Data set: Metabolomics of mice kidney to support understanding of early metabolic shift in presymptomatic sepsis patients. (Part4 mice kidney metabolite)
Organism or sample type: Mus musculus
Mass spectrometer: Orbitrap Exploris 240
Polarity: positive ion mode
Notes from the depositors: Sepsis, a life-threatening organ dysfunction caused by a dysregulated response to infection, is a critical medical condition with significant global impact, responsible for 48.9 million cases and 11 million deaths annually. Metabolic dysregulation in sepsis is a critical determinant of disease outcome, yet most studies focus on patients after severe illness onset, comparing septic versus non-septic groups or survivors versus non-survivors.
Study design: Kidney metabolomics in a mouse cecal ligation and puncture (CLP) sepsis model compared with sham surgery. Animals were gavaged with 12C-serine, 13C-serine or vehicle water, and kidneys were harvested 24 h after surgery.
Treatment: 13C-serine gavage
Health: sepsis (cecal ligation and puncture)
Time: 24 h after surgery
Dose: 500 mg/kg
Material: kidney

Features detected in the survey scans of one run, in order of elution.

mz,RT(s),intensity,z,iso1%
704.822,373,1.1e6,2,77
472.240,373,1.1e6,-,-
394.197,373,1.1e6,-,-
515.580,373,8.6e5,-,-
371.229,373,8.1e5,-,-
300.701,373,7.6e5,-,-
720.791,373,6.7e5,-,-
445.261,373,5.2e5,-,-
689.455,373,5.0e5,-,-
532.300,373,5.0e5,-,-
514.939,373,5.0e5,-,-
501.972,373,4.3e5,-,-
636.328,373,4.2e5,2,55
518.312,373,4.2e5,-,-
462.279,373,3.8e5,-,-
233.150,374,2.9e6,-,-
246.170,374,2.8e6,1,13
411.222,374,2.0e6,-,-
509.794,374,1.6e6,2,61
531.772,374,1.2e6,2,71
456.269,374,1.1e6,-,-
486.050,374,8.3e5,-,-
328.708,374,8.3e5,-,-
656.409,374,7.9e5,-,-
843.810,374,5.5e5,-,-
135.102,374,5.3e5,-,-
335.218,374,5.1e5,-,-
290.171,375,1.7e6,-,-
396.706,375,1.7e6,2,54
312.153,375,1.4e6,-,-
673.425,375,1.3e6,-,-
485.771,375,1.3e6,2,35
340.151,375,1.1e6,-,-
463.764,375,9.3e5,2,47
360.202,375,9.1e5,-,-
555.387,375,6.3e5,-,-
338.171,375,6.2e5,-,-
486.300,375,5.2e5,-,-
310.137,375,5.1e5,-,-
353.179,375,4.8e5,-,-
